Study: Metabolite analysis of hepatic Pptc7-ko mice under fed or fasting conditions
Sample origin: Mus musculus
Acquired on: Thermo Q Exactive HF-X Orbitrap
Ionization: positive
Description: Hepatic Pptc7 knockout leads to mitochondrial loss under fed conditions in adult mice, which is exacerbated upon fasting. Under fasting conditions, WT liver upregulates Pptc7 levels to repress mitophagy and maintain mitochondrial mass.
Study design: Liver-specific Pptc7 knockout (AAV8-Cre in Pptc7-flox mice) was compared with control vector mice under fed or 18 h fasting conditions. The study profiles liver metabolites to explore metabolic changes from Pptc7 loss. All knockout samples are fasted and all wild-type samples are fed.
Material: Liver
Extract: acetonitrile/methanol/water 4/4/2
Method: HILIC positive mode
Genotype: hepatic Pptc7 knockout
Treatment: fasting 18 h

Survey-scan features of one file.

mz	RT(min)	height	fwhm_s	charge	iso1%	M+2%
165.0995	9.06	4.3e5	4	-	-	-
379.9934	9.07	1.1e6	34	1	12	-
154.1336	9.07	3.8e5	46	-	-	-
338.9669	9.08	7.6e5	34	-	-	-
297.9905	9.09	9.8e5	34	-	-	-
180.0440	9.11	5.5e5	59	-	-	-
178.1435	9.12	1.5e6	5	1	9	-
225.0715	9.12	5.7e5	53	-	-	-
188.1753	9.12	5.0e5	20	-	-	-
148.0966	9.12	3.6e5	6	-	-	-
244.1110	9.14	4.8e5	4	-	-	-
225.2069	9.15	7.6e5	26	-	-	-
282.0129	9.15	4.9e5	44	-	-	-
265.1112	9.16	3.0e6	4	1	10	4
241.0490	9.16	1.7e6	45	-	-	-
122.0713	9.16	1.2e6	5	-	-	-
157.0969	9.16	5.4e5	5	-	-	-
144.0475	9.16	4.9e5	5	-	-	-
180.0863	9.16	4.0e5	32	-	-	-
780.5501	9.17	3.5e6	2	-	-	-
140.0015	9.17	3.3e6	61	-	-	-
804.5503	9.17	1.7e6	3	-	-	-
139.0176	9.17	1.5e6	63	-	-	-
828.5499	9.17	1.3e6	4	1	69	-
188.1100	9.17	7.1e5	5	-	-	-
832.5800	9.17	5.5e5	2	-	-	-
402.0414	9.17	4.9e5	8	-	-	-
183.0612	9.17	4.7e5	58	-	-	-
778.5341	9.17	4.3e5	2	-	-	-
686.1361	9.17	3.4e5	5	2	102	-
320.0387	9.18	8.4e5	8	-	-	-
396.0243	9.18	3.6e5	5	-	-	-
118.0045	9.19	8.7e5	6	-	-	-
274.1642	9.19	4.8e5	4	-	-	-
211.0993	9.20	3.4e5	4	-	-	-
74.0970	9.20	3.1e6	46	-	-	-
166.0510	9.20	1.5e6	58	-	-	-
200.0226	9.20	1.5e6	43	-	-	-
118.0631	9.20	8.2e5	6	-	-	-
218.1495	9.20	8.1e5	6	-	-	-
203.0762	9.20	6.6e5	6	-	-	-
244.0528	9.20	3.7e5	7	-	-	-
382.1895	9.20	3.7e5	3	-	-	-
279.0623	9.22	1.1e6	7	1	21	-
251.1957	9.22	8.0e5	5	-	-	-
178.0238	9.22	4.8e5	6	-	-	-
217.1655	9.22	4.7e5	7	-	-	-
279.1283	9.22	4.0e5	4	-	-	-
260.0547	9.22	3.4e5	4	-	-	-
298.0567	9.22	3.5e6	6	1	12	-
273.1205	9.22	1.6e6	4	-	-	-
380.0593	9.22	1.2e6	6	-	-	-
141.0650	9.22	1.0e6	6	-	-	-
195.5988	9.22	9.0e5	3	-	-	-
157.5726	9.22	8.7e5	4	-	-	-
102.0553	9.22	8.4e5	61	-	-	-
282.0792	9.22	8.3e5	6	-	-	-
263.0846	9.22	8.1e5	6	-	-	-
258.1437	9.22	7.3e5	5	-	-	-
355.1142	9.22	5.6e5	3	-	-	-
374.0426	9.22	5.6e5	6	-	-	-
317.1550	9.22	5.1e5	3	-	-	-
276.0745	9.22	4.8e5	5	-	-	-
364.0818	9.22	4.0e5	6	-	-	-
118.4024	9.22	3.4e5	6	-	-	-
119.0833	9.23	4.2e6	6	1	7	-
333.1324	9.23	2.3e6	3	-	-	-
241.1028	9.23	2.0e6	5	-	-	-
118.4013	9.23	2.0e6	5	-	-	-
117.7724	9.23	1.9e6	2	-	-	-
222.0707	9.23	1.8e6	6	-	-	-
159.1125	9.23	1.2e6	6	-	-	-
200.0763	9.23	1.2e6	6	-	-	-
781.5528	9.23	9.0e5	11	-	-	-
415.1354	9.23	8.5e5	3	-	-	-
166.0545	9.23	5.7e5	45	-	-	-
339.1367	9.23	5.2e5	6	-	-	-
355.0479	9.23	4.8e5	8	-	-	-
431.1003	9.23	4.6e5	4	-	-	-
304.0736	9.23	3.9e5	7	-	-	-
339.0705	9.23	3.4e5	5	-	-	-
132.1380	9.24	8.8e5	8	-	-	-
402.2839	9.26	4.2e5	5	-	-	-
124.0241	9.27	5.4e5	57	-	-	-
167.0482	9.28	2.5e6	55	-	-	-
104.0375	9.29	3.0e6	9	-	-	-
104.1628	9.29	5.9e5	16	-	-	-
105.1042	9.31	4.2e6	13	-	-	-
279.0381	9.32	1.3e6	14	-	-	-
138.0547	9.32	9.1e5	6	-	-	-
380.2548	9.32	6.6e5	4	-	-	-
106.1113	9.34	2.8e6	13	-	-	-
104.3679	9.35	1.7e6	5	-	-	-
180.9780	9.35	1.1e6	60	-	-	-
258.1694	9.35	5.0e5	7	-	-	-
184.0026	9.35	3.5e5	72	-	-	-
182.0252	9.35	3.5e5	55	-	-	-
103.8477	9.36	1.7e6	5	-	-	-
323.0393	9.36	1.3e6	14	-	-	-
320.0645	9.36	7.1e5	15	-	-	-
263.0606	9.36	6.9e5	11	-	-	-
364.0155	9.36	6.7e5	13	-	-	-
203.0522	9.36	5.6e5	5	-	-	-
829.5521	9.36	3.4e5	3	-	-	-
86.0969	9.37	2.0e6	44	-	-	-
185.0210	9.37	1.0e6	60	-	-	-
240.1200	9.37	7.6e5	6	-	-	-
184.0451	9.37	4.8e5	40	-	-	-
104.0397	9.38	1.4e6	7	-	-	-
420.9697	9.38	7.6e5	12	-	-	-
784.5792	9.38	3.4e5	9	-	-	-
165.0542	9.40	1.4e6	4	-	-	-
123.0439	9.40	7.3e5	5	-	-	-
226.0447	9.40	4.4e5	6	-	-	-
136.0755	9.41	2.0e6	5	-	-	-
106.0458	9.41	3.7e5	42	-	-	-
207.0787	9.42	6.6e5	11	-	-	-
104.0878	9.42	6.4e5	11	-	-	-
278.9548	9.42	3.7e5	14	-	-	-
681.4821	9.44	3.4e5	23	-	-	-
84.0812	9.45	1.1e6	3	-	-	-
446.3102	9.45	4.7e5	4	-	-	-
130.0498	9.46	3.5e6	5	1	6	-
233.0504	9.46	1.5e6	5	1	10	-
172.0600	9.46	8.3e5	5	-	-	-
171.0761	9.46	7.1e5	5	-	-	-
400.2685	9.46	5.3e5	5	1	20	-
309.0364	9.46	4.8e5	4	-	-	-
227.0423	9.46	3.5e5	4	-	-	-
84.0448	9.47	7.9e5	5	-	-	-
174.0498	9.47	6.2e5	6	-	-	-
84.0812	9.48	1.6e6	3	-	-	-
104.0375	9.48	1.2e6	5	-	-	-
269.0802	9.48	4.3e5	4	-	-	-
260.1487	9.49	2.9e6	5	1	12	-
104.0710	9.49	4.7e5	6	-	-	-
780.5500	9.53	1.8e6	4	-	-	-
805.5540	9.53	4.9e5	4	-	-	-
829.5538	9.53	4.3e5	3	-	-	-
139.1227	9.55	7.7e5	50	1	11	-
119.0814	9.56	3.7e5	6	-	-	-
218.1131	9.59	1.3e6	5	1	11	-
201.0866	9.59	1.2e6	5	1	9	-
240.0950	9.59	1.1e6	5	1	10	-
88.0761	9.59	1.1e6	25	-	-	-
159.0761	9.59	4.4e5	5	-	-	-
74.0970	9.60	3.8e6	40	-	-	-
780.5501	9.60	1.9e6	7	-	-	-
104.1763	9.60	1.2e6	4	-	-	-
804.5501	9.60	9.9e5	2	-	-	-
828.5501	9.60	8.9e5	2	-	-	-
444.2950	9.60	3.6e5	5	1	27	-
69.0453	9.60	3.6e5	9	-	-	-
160.0366	9.62	3.0e6	5	1	7	-
688.1549	9.62	6.8e5	5	1	24	-
104.3679	9.62	4.1e5	6	-	-	-
103.8476	9.62	4.1e5	7	-	-	-
220.0688	9.64	3.5e5	6	-	-	-
128.9534	9.65	7.1e5	18	-	-	-
124.0869	9.66	1.2e6	38	-	-	-
225.2069	9.66	1.1e6	38	-	-	-
374.2530	9.66	1.0e6	4	1	21	-
685.4345	9.66	7.9e5	32	-	-	-
201.1957	9.66	4.8e5	33	-	-	-
116.1070	9.67	3.7e5	17	-	-	-
198.0870	9.70	3.5e6	7	-	-	-
88.0761	9.71	1.3e6	10	-	-	-
455.1258	9.71	5.1e5	5	1	18	-
95.0607	9.72	7.9e5	12	-	-	-
136.0867	9.72	3.5e5	5	-	-	-
174.1234	9.73	3.4e6	6	1	7	-
148.0342	9.73	1.7e6	10	1	5	-
158.1285	9.73	8.1e5	6	-	-	-
781.5541	9.73	7.4e5	3	-	-	-
378.1321	9.73	5.3e5	5	1	20	-
243.0648	9.73	4.2e5	5	-	-	-
805.5533	9.73	3.7e5	3	-	-	-
138.0550	9.74	1.0e6	10	-	-	-
686.4377	9.76	3.8e5	29	1	36	-
160.0341	9.77	2.1e6	5	1	6	-
277.0468	9.77	4.9e5	5	1	12	-
205.0250	9.78	4.3e6	5	-	-	-
157.0969	9.78	2.4e6	5	1	7	-
255.0647	9.78	1.2e6	5	1	12	-
418.2791	9.78	7.1e5	4	1	25	-
228.0861	9.78	5.9e5	6	-	-	-
214.0382	9.78	5.0e5	4	-	-	-
298.1064	9.78	4.5e5	4	-	-	-
220.9986	9.78	3.8e5	3	-	-	-
778.5148	9.79	1.0e6	5	1	49	11
227.0068	9.79	7.1e5	5	-	-	-
234.0766	9.82	1.0e6	12	1	8	-
722.5088	9.82	8.8e5	14	1	27	-
766.5157	9.82	4.4e5	3	1	54	-
132.0654	9.82	4.2e5	5	-	-	-
400.3414	9.82	4.2e5	20	-	-	-
372.2373	9.83	3.3e6	5	1	21	2
156.0419	9.83	2.7e6	3	-	-	-
79.9902	9.83	1.1e6	4	-	-	-
145.0969	9.83	9.5e5	6	1	10	-
